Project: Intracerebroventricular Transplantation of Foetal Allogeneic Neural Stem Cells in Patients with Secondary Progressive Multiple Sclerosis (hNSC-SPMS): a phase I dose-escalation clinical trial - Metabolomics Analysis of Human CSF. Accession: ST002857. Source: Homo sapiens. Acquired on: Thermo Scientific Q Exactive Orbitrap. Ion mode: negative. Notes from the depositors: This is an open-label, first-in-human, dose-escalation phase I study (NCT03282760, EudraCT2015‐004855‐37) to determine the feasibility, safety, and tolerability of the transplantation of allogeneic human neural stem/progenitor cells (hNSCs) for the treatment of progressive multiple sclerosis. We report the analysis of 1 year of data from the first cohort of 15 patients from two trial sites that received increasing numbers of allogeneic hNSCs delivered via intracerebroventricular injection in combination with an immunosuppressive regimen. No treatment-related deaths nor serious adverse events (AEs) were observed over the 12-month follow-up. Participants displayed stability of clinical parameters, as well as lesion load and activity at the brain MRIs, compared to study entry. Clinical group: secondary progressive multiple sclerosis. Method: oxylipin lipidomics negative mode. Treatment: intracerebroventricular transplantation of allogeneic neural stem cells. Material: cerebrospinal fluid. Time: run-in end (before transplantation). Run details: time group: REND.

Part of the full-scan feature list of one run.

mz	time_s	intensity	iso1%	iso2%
547.1479	215	2.9e4	-	-
556.3038	215	2.4e4	-	-
559.1481	215	2.2e4	-	-
269.1760	215	2.2e4	-	-
515.1215	215	2.1e5	27	-
211.1332	215	5.2e4	-	-
583.1101	215	3.8e4	-	-
505.0929	215	3.6e4	-	-
405.0894	215	2.4e4	-	-
202.9389	215	2.1e4	-	-
208.9757	215	1.9e4	-	-
239.9030	215	1.9e4	-	-
227.0039	216	2.4e5	-	-
351.0343	216	1.4e5	20	40
292.9951	216	2.7e4	-	-
201.9403	216	1.9e4	-	-
315.0580	216	8.0e4	-	-
387.2539	216	2.2e4	-	-
223.1205	216	2.0e4	-	-
361.0633	216	3.7e4	-	-
134.0460	216	3.4e4	-	-
243.0176	216	2.4e4	-	-
112.0390	217	3.6e4	-	-
221.9827	217	2.0e4	-	-
221.0817	217	2.7e5	14	-
601.3231	217	7.5e4	39	-
325.2495	217	5.4e4	-	-
289.0691	217	3.2e4	-	-
328.9036	217	1.9e4	-	-
164.8945	218	4.5e4	-	-
533.2391	218	2.9e4	-	-
445.2960	218	3.0e5	28	-
118.9255	218	5.0e4	-	-
513.2836	218	3.5e4	-	-
419.0511	218	3.2e4	-	-
427.0323	218	2.3e4	-	-
207.1133	218	2.0e4	-	-
521.1709	219	2.9e4	-	-
585.1243	219	1.1e5	29	-
561.1638	219	5.9e4	-	-
150.0118	219	4.4e4	-	-
287.0617	219	4.0e4	-	-
493.0695	219	2.1e4	-	-
533.1114	219	1.9e4	-	-
167.0192	219	1.3e5	-	-
549.0750	219	1.1e5	26	23
150.9877	219	3.4e4	-	-
500.0905	219	3.1e4	46	-
552.0735	219	3.1e4	-	-
579.1078	219	2.7e4	-	-
575.0958	219	2.6e4	-	-
589.0681	219	2.3e4	-	-
631.1160	219	2.2e4	-	-
534.1281	219	2.1e4	-	-
222.6838	220	8.2e4	-	-
225.1127	220	6.3e4	-	-
286.0650	220	4.8e4	-	-
238.6775	220	4.4e4	-	-
465.1445	220	4.2e4	-	-
251.1286	220	3.5e4	-	-
193.0862	220	2.4e4	-	-
179.0556	220	1.9e4	-	-
195.1383	220	3.0e5	13	-
239.1284	220	2.0e5	13	-
239.4449	220	7.4e4	-	-
118.9255	220	4.8e4	-	-
307.1166	220	3.4e4	-	-
401.2542	220	2.5e4	-	-
127.0378	220	2.4e4	-	-
167.1432	220	1.9e4	-	-
223.3756	220	1.5e5	14	-
222.6790	220	1.2e5	-	-
238.6719	220	6.2e4	-	-
269.5919	220	4.5e4	-	-
268.6678	220	3.5e4	-	-
311.0626	220	2.6e4	-	-
213.0761	220	2.0e4	-	-
475.1972	221	2.7e4	-	-
327.0898	221	1.3e5	18	29
405.1060	221	5.5e4	-	-
309.1707	221	5.4e4	-	-
369.0566	221	5.2e4	-	-
381.1451	221	5.0e4	-	-
209.1541	221	2.6e4	-	-
205.1586	221	2.4e4	-	-
451.0225	221	3.0e4	-	-
135.0551	221	2.3e4	-	-
329.1967	221	2.0e4	-	-
108.0441	222	3.3e4	-	-
463.1651	222	2.0e4	-	-
421.1563	222	5.5e4	-	-
407.2803	222	5.3e4	-	-
273.1708	222	5.0e4	-	-
448.3070	222	3.2e4	-	-
127.0386	223	2.3e4	-	-
414.1649	223	4.5e4	-	-
267.1603	223	2.0e4	-	-
201.9403	223	1.9e4	-	-
223.3733	223	6.2e4	-	-
501.2043	223	4.8e4	45	-
